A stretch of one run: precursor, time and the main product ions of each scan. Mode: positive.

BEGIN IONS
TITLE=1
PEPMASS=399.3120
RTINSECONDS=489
105.0356 4
397.2943 28
397.3325 10
399.3113 100
END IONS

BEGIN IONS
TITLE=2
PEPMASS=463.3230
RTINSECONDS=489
460.3605 4
461.3270 95
463.3234 100
END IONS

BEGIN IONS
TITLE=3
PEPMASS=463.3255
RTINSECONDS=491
109.1013 4
137.1296 3
149.1351 3
460.3144 3
461.3274 86
463.3225 100
END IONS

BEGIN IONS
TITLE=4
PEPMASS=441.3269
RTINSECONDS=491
81.0728 4
95.0894 4
97.1060 4
107.0878 4
133.0997 4
285.1914 7
423.3309 22
424.3353 8
425.3463 4
439.2740 4
439.3494 6
441.3220 100
END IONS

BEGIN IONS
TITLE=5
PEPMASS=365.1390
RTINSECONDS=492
90.9785 5
243.0998 10
300.8921 5
363.2827 5
363.3762 11
365.1397 100
END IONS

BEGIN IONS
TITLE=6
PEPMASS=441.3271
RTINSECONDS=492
81.0703 4
109.1046 4
121.1035 7
123.1191 4
133.1022 4
147.1197 4
263.0808 4
285.1894 4
353.2833 4
423.3283 21
424.3307 7
425.3449 4
439.3317 5
441.3243 100
END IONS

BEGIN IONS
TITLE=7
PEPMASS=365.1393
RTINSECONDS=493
145.1021 5
243.1025 5
363.3748 5
365.1410 100
END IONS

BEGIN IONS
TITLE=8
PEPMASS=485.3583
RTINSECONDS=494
443.3164 7
482.2844 7
482.3689 4
483.3087 8
483.3907 42
485.3523 100
END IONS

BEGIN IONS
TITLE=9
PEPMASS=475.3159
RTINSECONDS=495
147.1167 13
249.1468 10
251.0492 58
252.0524 17
307.1128 100
308.1152 14
362.2638 13
363.1756 79
364.1783 30
419.2361 12
423.2076 9
472.3117 12
472.3675 50
473.3473 24
END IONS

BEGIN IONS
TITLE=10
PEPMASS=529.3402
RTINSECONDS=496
233.1141 28
321.2459 38
331.1879 35
487.3511 15
508.3851 13
526.3293 14
526.3838 73
527.3412 51
527.3868 100
END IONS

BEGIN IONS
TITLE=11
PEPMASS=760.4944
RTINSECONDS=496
133.0894 3
184.0766 3
283.2635 3
337.1093 5
371.2274 2
445.2358 4
757.5226 8
757.9989 2
758.5042 21
760.4938 100
END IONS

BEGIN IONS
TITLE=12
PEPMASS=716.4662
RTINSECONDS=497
89.0608 2
133.0875 2
144.0799 1
166.0902 1
283.2628 2
337.1045 2
365.1393 1
377.2115 1
399.2151 5
400.2191 2
713.4673 3
714.4682 3
714.5464 2
716.4675 100
END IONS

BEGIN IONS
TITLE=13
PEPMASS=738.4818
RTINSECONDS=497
133.0876 3
144.0782 3
154.0886 2
337.1115 6
365.1404 2
399.2184 3
538.4529 3
556.4619 10
557.4702 4
735.4516 9
735.5283 34
736.5267 22
736.9637 3
738.4811 100
END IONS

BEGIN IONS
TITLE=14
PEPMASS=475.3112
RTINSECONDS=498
135.1171 17
147.1192 15
251.0497 100
307.1133 97
308.1179 21
363.1755 88
364.1754 36
472.3199 27
472.3678 49
473.3248 34
473.3704 29
END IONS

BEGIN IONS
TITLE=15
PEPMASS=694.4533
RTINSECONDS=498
89.0596 1
124.0838 1
133.0865 2
144.0792 1
166.0928 1
171.1062 1
215.1316 1
306.2819 1
333.1901 1
337.1060 1
691.5022 15
691.9294 1
692.5040 7
694.4548 100
END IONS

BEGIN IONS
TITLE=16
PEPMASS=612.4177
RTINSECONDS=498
133.0971 1
135.1179 1
139.0753 1
197.1270 1
269.1418 1
283.2602 1
315.0995 2
317.1756 3
609.4142 7
609.8529 2
609.9156 6
610.4108 5
610.9106 1
612.4182 100
END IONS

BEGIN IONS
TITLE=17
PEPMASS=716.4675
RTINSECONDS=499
133.0866 2
144.0772 1
177.1162 1
261.1134 1
283.2664 4
284.2669 1
337.1089 2
393.2119 1
399.2141 9
400.2182 3
713.4773 5
714.4830 5
714.8944 1
716.4669 100
END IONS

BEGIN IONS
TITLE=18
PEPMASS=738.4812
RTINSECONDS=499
89.0619 1
133.0877 2
177.1140 2
337.1102 2
365.1375 1
399.2144 2
556.4595 1
672.4462 2
672.9390 1
735.5303 18
736.3863 2
736.4836 6
736.5305 9
738.4796 100
END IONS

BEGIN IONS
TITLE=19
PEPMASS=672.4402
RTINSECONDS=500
133.0906 1
144.0775 1
166.0904 1
283.2648 2
333.1884 1
349.1909 1
647.3534 1
668.9324 1
669.4411 3
669.9450 1
670.4524 2
670.7570 1
670.9046 1
672.4407 100
END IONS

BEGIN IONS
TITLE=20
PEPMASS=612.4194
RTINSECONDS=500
259.0358 1
269.1358 1
315.0961 2
317.1762 1
337.1027 1
389.1722 1
389.2456 1
609.3392 2
609.4147 5
609.8481 1
609.9167 2
610.4111 2
610.4644 1
612.4190 100
END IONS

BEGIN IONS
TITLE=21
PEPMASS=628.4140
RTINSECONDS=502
89.0617 1
133.0884 1
144.0787 1
177.1152 1
283.2677 2
319.2306 1
333.1883 1
625.0428 1
625.3364 1
625.4114 3
626.4179 2
628.4136 100
END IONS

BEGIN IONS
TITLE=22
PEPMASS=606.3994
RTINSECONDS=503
89.0616 1
133.0867 2
166.0928 1
177.1131 1
337.1053 1
377.2140 1
535.3423 1
541.2985 1
603.3410 1
603.4471 15
603.9058 1
604.3995 2
604.4521 5
606.4006 100
END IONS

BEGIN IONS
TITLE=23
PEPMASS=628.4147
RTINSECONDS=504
133.0882 1
177.1139 1
227.1316 1
283.2683 1
305.1602 1
319.2289 1
333.1580 1
335.2211 1
337.1092 1
377.2138 1
624.8927 1
625.4207 3
626.4191 2
628.4146 100
END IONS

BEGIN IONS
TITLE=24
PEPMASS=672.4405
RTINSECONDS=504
89.0601 2
133.0875 2
144.0806 1
333.1919 1
349.1844 1
359.2224 2
401.2321 1
535.3313 3
606.3947 2
668.9303 2
669.3463 2
669.4400 7
670.4441 8
672.4401 100
END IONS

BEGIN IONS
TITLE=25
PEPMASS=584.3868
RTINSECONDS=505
133.0880 3
144.0788 1
166.0909 1
261.1305 1
267.1602 1
283.2625 1
289.1637 1
519.2718 1
535.3044 1
541.2845 1
581.3826 2
581.8818 1
582.3939 2
584.3874 100
END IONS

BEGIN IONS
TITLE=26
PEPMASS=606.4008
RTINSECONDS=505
89.0609 1
133.0873 2
166.0911 1
177.1150 2
215.1313 1
337.1067 3
365.1416 1
536.3539 1
541.2963 1
603.4459 26
603.9062 1
604.4506 11
606.4009 100
END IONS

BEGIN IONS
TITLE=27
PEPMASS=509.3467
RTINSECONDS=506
95.0860 6
135.0863 5
201.1713 4
340.1808 5
465.2896 3
465.3337 7
466.3416 4
467.3563 5
483.3461 4
506.3521 4
506.4123 4
507.3416 37
509.3476 100
END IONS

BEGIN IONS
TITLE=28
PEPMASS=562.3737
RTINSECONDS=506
89.0611 1
133.0885 1
144.0794 1
177.1155 1
240.9214 1
261.1448 1
515.3124 1
519.3055 1
559.1379 1
559.4205 26
560.1307 1
560.4234 9
560.8727 1
562.3743 100
END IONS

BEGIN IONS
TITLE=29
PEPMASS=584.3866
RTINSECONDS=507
89.0605 1
109.1041 1
133.0868 1
144.0786 1
166.0919 1
267.1588 1
421.2393 1
441.3261 1
541.2928 2
558.0152 1
581.3803 2
581.8787 1
582.3876 3
584.3868 100
END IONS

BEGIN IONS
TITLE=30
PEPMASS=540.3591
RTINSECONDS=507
133.0899 1
177.1135 1
217.1071 1
333.1977 1
371.2432 1
377.2126 1
393.2320 1
497.2861 2
537.2947 1
537.3511 5
537.8596 1
538.3475 2
538.4068 1
540.3605 100
END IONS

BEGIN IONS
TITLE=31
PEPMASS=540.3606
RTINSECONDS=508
89.0610 1
144.0793 1
166.0928 1
177.1151 1
223.0661 1
362.2000 1
397.2948 1
399.3117 1
427.3009 1
497.2736 1
537.2819 1
537.3730 2
538.3611 3
540.3603 100
END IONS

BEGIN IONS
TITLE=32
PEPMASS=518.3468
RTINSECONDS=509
89.0614 1
144.0771 2
209.0795 1
475.3208 1
477.3361 2
478.3403 1
515.3936 32
516.3423 3
516.3988 12
518.3478 100
END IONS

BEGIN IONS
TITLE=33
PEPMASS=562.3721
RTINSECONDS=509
89.0601 1
133.0888 1
144.0797 1
177.1145 1
207.1386 1
261.1501 1
515.3124 1
519.3014 1
559.1345 1
559.4158 4
559.8715 1
560.3767 2
560.4182 2
562.3730 100
END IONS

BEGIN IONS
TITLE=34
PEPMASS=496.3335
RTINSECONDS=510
83.0886 3
90.9806 2
95.0866 3
125.0993 2
158.9631 5
177.1131 2
226.9535 3
313.2796 2
477.3365 5
478.3473 2
493.3376 5
494.3403 3
494.5672 7
496.3328 100
END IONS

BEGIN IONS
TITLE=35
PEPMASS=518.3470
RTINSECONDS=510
133.0870 2
209.0814 4
211.0959 1
309.2836 1
313.2735 3
475.3207 2
477.3372 2
515.3950 20
515.8155 1
515.8457 1
516.3077 1
516.3553 8
516.3845 9
518.3470 100
END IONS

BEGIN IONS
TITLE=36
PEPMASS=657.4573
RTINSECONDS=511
233.0768 1
305.1646 1
345.2022 1
589.3520 2
653.9364 4
654.3849 2
654.4426 7
654.8980 1
655.4444 7
655.9311 2
657.4589 100
END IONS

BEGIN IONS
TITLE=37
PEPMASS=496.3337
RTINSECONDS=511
81.0697 3
89.0623 2
123.1192 2
158.9649 4
171.1040 2
226.9535 5
245.1388 4
313.2769 4
477.3390 2
493.3380 10
494.3318 6
494.5705 9
496.3344 100
END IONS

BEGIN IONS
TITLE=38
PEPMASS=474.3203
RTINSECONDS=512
251.0482 3
307.1123 11
337.1100 4
363.1784 5
471.3681 35
472.3767 28
474.3205 100
END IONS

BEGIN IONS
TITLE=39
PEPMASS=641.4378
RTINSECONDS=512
211.0930 1
305.1582 4
306.1590 1
325.2035 3
337.1054 3
345.2148 1
460.8111 1
527.3663 1
637.9077 1
638.4122 3
638.9135 1
639.3028 1
639.4377 5
641.4387 100
END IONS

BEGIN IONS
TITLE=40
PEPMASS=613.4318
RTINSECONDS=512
233.0783 3
289.1037 2
315.1587 2
317.1752 13
319.2276 3
425.3503 3
427.3649 3
545.3376 8
561.3612 2
610.4045 5
610.8995 3
611.4069 22
611.9080 8
613.4299 100
END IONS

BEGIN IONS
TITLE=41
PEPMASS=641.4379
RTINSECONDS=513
117.0935 1
125.0988 1
305.1612 3
325.1977 1
337.1035 1
415.2350 1
638.4303 2
638.9191 1
639.4322 4
639.9167 1
641.4402 100
END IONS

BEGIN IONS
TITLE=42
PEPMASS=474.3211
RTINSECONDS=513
133.0854 5
191.1786 5
217.1447 6
251.0496 9
306.1318 7
307.1106 9
313.2757 6
337.1144 6
362.1920 17
363.1785 6
419.2558 5
471.3651 27
472.3782 29
474.3208 100
END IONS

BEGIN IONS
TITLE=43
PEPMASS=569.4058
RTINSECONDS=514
158.9678 8
226.9539 12
322.8677 4
390.8511 3
565.8816 3
566.3864 8
567.3917 19
567.8674 4
569.4056 100
END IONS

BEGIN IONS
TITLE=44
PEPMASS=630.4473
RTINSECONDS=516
117.0917 35
255.1655 20
317.1708 17
331.2138 24
389.2529 17
447.2976 49
505.3362 28
563.3733 46
593.3838 28
621.4137 22
626.9188 28
627.4351 100
628.4129 39
628.4489 45
END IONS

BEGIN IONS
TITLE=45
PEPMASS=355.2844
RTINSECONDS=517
240.9209 6
353.2181 4
355.2820 100
END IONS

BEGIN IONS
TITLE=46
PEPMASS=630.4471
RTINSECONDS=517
117.0932 30
226.9540 21
233.1789 18
389.2560 30
447.3018 28
495.3646 23
505.3373 26
563.3694 18
593.3790 21
626.9178 38
627.4451 100
627.9189 27
628.4191 48
628.4539 50
END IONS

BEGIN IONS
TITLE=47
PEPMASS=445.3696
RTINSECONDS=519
95.0873 9
107.9656 6
135.1189 9
179.0687 6
315.1059 7
389.1717 7
442.3465 5
443.3357 100
END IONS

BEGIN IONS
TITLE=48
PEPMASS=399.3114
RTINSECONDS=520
109.1024 21
397.3291 4
399.3092 100
END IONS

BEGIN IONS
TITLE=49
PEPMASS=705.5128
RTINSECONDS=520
140.0720 2
158.0833 3
226.9520 6
365.0718 2
365.1379 19
366.1432 4
540.4666 2
542.4423 9
543.4514 4
702.4770 5
702.5173 7
703.4903 13
703.9510 3
705.5144 100
END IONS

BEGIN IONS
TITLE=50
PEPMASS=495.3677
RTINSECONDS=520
90.9793 72
158.9664 50
226.9518 43
478.3319 34
493.3472 100
END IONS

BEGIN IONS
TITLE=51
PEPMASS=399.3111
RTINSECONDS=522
109.1033 19
397.3011 6
397.3293 8
399.3104 100
END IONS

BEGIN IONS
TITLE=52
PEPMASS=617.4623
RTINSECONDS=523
317.1750 10
331.9545 3
393.9733 7
413.9771 4
415.9764 6
455.9882 7
457.9798 5
475.9976 4
477.9924 15
540.0092 35
558.0179 13
614.4617 5
615.4333 17
617.4611 100
END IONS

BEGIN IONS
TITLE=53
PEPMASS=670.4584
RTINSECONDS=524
117.0917 2
175.1325 1
331.2060 1
365.1430 1
483.3525 1
651.4325 1
667.4498 9
667.5173 7
667.8784 1
667.9460 1
668.4496 6
668.5139 4
670.4603 100
END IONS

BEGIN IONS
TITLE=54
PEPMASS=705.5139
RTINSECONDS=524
158.0846 8
226.9538 11
365.1398 32
366.1455 8
524.4366 6
540.4694 14
542.4432 36
670.4609 18
670.9577 11
702.5235 22
703.4542 21
703.4993 31
703.9578 7
705.5145 100
END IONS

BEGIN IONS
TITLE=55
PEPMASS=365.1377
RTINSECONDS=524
90.9764 7
105.0350 5
109.1009 5
123.1203 6
131.0860 6
133.1017 8
145.1029 9
147.1192 7
158.9650 12
159.1157 8
161.1345 5
243.0984 6
300.8916 7
365.1369 100
END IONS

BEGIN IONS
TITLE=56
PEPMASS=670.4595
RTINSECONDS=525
117.0931 1
157.1033 1
365.1368 1
505.3353 1
666.4446 1
667.3918 2
667.4582 4
667.5159 4
667.9118 1
668.4342 1
668.5168 1
668.9498 1
670.4586 100
END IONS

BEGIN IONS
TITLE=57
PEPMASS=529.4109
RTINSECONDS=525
526.4154 1
527.3365 2
527.3946 3
529.4103 100
END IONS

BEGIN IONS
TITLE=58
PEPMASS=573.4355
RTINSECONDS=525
322.8701 1
327.2910 1
337.1059 5
460.8171 2
570.3668 1
570.4399 3
571.3699 6
571.4185 9
571.8685 2
573.4360 100
END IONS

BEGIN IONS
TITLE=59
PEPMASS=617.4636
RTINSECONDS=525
289.9462 2
317.1738 5
331.9543 2
393.9732 6
413.9783 4
415.9738 4
455.9892 4
475.9944 4
477.9885 10
540.0079 24
558.0172 10
614.4663 3
615.4279 8
617.4620 100
END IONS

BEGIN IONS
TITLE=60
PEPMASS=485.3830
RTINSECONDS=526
90.9790 1
443.2994 1
482.3687 1
483.3465 4
485.3830 100
END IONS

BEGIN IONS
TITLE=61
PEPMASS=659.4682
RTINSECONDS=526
115.0784 7
117.0924 14
175.1363 14
305.1605 26
313.2002 9
389.2545 20
447.2960 17
505.3366 18
564.3857 9
626.4043 9
656.4553 12
657.4069 24
657.4901 100
659.4595 34
END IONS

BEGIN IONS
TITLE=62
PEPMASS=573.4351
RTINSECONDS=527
95.0897 1
211.0319 1
257.0309 2
322.8721 1
323.8719 1
337.1062 1
460.8211 1
570.3683 1
570.4405 2
571.3752 5
571.4197 6
571.8660 2
573.4361 100
END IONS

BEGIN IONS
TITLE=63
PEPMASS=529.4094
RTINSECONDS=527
485.3532 2
527.3619 3
527.3925 6
527.4683 1
529.4097 100
END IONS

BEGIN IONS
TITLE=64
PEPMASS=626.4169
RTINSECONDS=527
477.9940 4
478.9930 4
541.0054 8
559.0242 4
622.0348 4
622.9568 5
623.0331 100
623.4148 12
623.9511 3
624.0357 27
624.3514 3
624.4280 6
626.4147 62
END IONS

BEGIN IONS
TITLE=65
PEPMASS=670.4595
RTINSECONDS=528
117.0927 1
407.2053 1
505.3391 1
667.4476 1
667.5153 1
667.9381 1
668.4698 1
668.5157 1
670.4609 100
END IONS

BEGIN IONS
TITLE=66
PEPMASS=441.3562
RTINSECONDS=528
143.0879 4
389.1681 2
425.3434 4
439.3520 5
441.3570 100
END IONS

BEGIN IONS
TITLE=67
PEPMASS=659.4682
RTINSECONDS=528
117.0937 20
175.1352 16
233.1750 8
305.1604 21
389.2554 7
447.2941 14
505.3377 17
563.3722 11
564.3787 11
656.4066 10
656.4589 15
657.3817 13
657.4908 100
659.4691 30
END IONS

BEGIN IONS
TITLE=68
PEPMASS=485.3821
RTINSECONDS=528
445.3082 2
483.3069 1
483.3655 4
485.3831 100
END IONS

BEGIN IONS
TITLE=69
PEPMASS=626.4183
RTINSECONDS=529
541.0156 9
542.0168 3
559.0233 3
603.4205 3
622.0388 4
623.0338 100
623.3555 5
623.4255 12
623.9280 4
624.0372 29
624.4350 5
626.4148 40
END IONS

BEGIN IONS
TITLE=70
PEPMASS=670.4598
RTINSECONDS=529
117.0920 1
389.2578 1
407.2032 1
447.2956 1
667.3977 1
667.4598 2
667.8943 1
668.4626 1
670.4596 100
END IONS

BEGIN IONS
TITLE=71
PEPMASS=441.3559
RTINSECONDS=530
107.0844 2
123.1173 3
135.1194 3
145.1066 3
425.3564 2
438.3394 5
439.3198 4
439.3564 9
441.3578 100
END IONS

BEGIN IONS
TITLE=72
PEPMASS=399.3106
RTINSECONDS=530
129.9884 4
397.3295 22
399.3107 100
END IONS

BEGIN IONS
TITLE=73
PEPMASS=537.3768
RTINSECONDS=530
211.0971 4
362.1895 5
534.3832 6
535.3660 23
535.4601 4
537.3788 100
END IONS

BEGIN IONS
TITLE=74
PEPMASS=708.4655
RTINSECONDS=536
133.0891 1
158.9643 1
177.1149 1
226.9515 1
337.1127 2
365.1408 11
366.1408 4
507.3412 1
661.9573 1
704.9835 1
705.4652 13
706.3692 2
706.4643 8
708.4680 100
END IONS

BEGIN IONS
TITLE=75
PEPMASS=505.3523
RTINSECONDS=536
461.3265 3
463.3183 3
463.3598 5
464.3592 2
481.3705 5
482.3669 4
502.3409 8
502.8513 5
503.3417 12
505.3521 100
END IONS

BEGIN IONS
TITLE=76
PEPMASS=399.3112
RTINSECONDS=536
86.1001 5
95.0878 5
109.1034 7
157.1058 6
159.1172 14
161.1323 5
175.1142 6
291.2711 5
365.3159 6
397.2914 10
399.3103 100
END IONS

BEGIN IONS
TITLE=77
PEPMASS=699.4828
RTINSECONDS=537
117.0964 1
226.9552 2
337.1057 1
349.1874 2
401.2393 1
664.4403 2
664.9430 1
696.4634 4
696.5547 1
696.7709 1
696.9553 1
697.4639 7
697.9681 3
699.4816 100
END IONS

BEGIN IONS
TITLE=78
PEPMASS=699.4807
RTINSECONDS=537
226.9519 2
311.2953 1
349.1858 2
389.2556 1
401.2302 1
664.4427 5
664.9449 3
665.4393 1
696.4569 3
696.9556 1
697.4665 4
697.5323 1
697.9686 2
699.4814 100
END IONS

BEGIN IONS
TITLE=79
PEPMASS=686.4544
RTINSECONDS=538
117.0934 2
175.1345 2
389.2522 2
447.2949 2
505.3323 1
563.3786 1
621.4185 2
655.4247 1
682.9608 2
683.4478 4
683.5082 3
684.4058 2
684.4744 2
686.4544 100
END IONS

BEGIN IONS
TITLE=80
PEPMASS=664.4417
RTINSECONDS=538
89.0623 1
133.0886 1
144.0774 1
166.0937 1
177.1136 1
188.1049 1
365.1441 1
409.2569 1
597.4125 1
660.9446 1
661.4648 5
661.9409 1
662.4472 3
664.4420 100
END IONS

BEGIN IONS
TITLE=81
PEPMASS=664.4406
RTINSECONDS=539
133.0864 2
144.0797 1
211.0928 2
337.1038 1
365.1434 1
597.4192 2
660.9395 1
661.3636 1
661.4605 8
661.9518 1
662.3889 2
662.4620 4
662.9327 2
664.4413 100
END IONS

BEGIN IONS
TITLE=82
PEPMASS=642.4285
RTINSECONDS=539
87.0454 1
166.0926 1
177.1160 1
261.1335 1
305.1616 1
317.1798 2
325.2010 1
337.1071 1
639.3748 2
639.4406 3
639.9149 1
640.3724 1
640.4438 3
642.4292 100
END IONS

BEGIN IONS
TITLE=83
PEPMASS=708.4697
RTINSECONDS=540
133.0874 1
365.1382 19
366.1379 4
573.3857 2
637.3737 11
638.3741 4
642.4243 2
642.9214 3
643.4293 2
705.4612 8
705.9329 2
706.4678 8
708.4689 100
END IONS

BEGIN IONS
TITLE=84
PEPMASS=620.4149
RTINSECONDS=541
289.9436 3
331.9567 3
373.9671 2
393.9712 5
413.9799 5
415.9753 5
455.9896 6
475.9950 8
477.9890 13
540.0078 39
541.0108 5
558.0193 13
617.4391 4
620.4154 100
END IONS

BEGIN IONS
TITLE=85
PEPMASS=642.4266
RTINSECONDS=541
89.0616 1
226.9528 1
317.1752 3
325.1996 3
337.1072 1
390.8559 1
573.3762 2
574.3829 1
623.0599 1
638.9374 1
639.4331 4
640.4384 4
642.4284 100
END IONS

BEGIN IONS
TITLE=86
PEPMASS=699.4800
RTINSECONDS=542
117.0933 1
349.1861 1
389.2529 1
447.2963 1
664.4412 3
664.9420 2
665.4416 1
679.4575 1
696.4684 1
696.9556 1
697.4647 2
697.5245 1
697.9673 1
699.4808 100
END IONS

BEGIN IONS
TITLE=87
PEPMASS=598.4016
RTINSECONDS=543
89.0622 1
133.0873 2
166.0912 1
261.1320 1
338.1176 1
594.9164 1
595.3755 2
595.4183 2
595.8603 1
595.9052 1
596.3042 1
596.4130 1
598.4020 100
END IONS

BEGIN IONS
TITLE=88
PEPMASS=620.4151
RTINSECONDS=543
331.9581 3
351.9613 3
393.9715 9
413.9805 6
415.9756 6
455.9893 8
457.9880 3
475.9967 10
477.9920 19
540.0077 48
541.0106 6
558.0182 20
617.4359 3
620.4150 100
END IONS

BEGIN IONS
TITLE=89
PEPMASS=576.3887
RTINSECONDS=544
89.0615 1
144.0757 1
166.0918 1
221.1418 1
233.0761 3
261.1111 1
289.1023 2
337.1027 2
341.3038 1
537.3151 3
573.3761 11
574.3813 6
574.8875 1
576.3894 100
END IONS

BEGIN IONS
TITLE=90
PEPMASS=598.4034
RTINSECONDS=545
133.0872 1
158.9659 1
221.1412 1
301.1720 1
337.1049 1
595.4153 4
595.8501 1
595.8997 1
596.4233 2
598.4016 100
END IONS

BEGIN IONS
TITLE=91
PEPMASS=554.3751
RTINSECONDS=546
177.1147 2
211.0970 3
267.1230 3
341.3029 2
551.3330 9
551.3945 51
552.3970 26
554.3761 100
END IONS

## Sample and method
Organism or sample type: Homo sapiens
MS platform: impact
Preparation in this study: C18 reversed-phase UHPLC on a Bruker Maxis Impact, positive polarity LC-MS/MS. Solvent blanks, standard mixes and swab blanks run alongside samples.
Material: Urine
Method: C18 RP-UHPLC, positive mode, Bruker Maxis Impact
Project: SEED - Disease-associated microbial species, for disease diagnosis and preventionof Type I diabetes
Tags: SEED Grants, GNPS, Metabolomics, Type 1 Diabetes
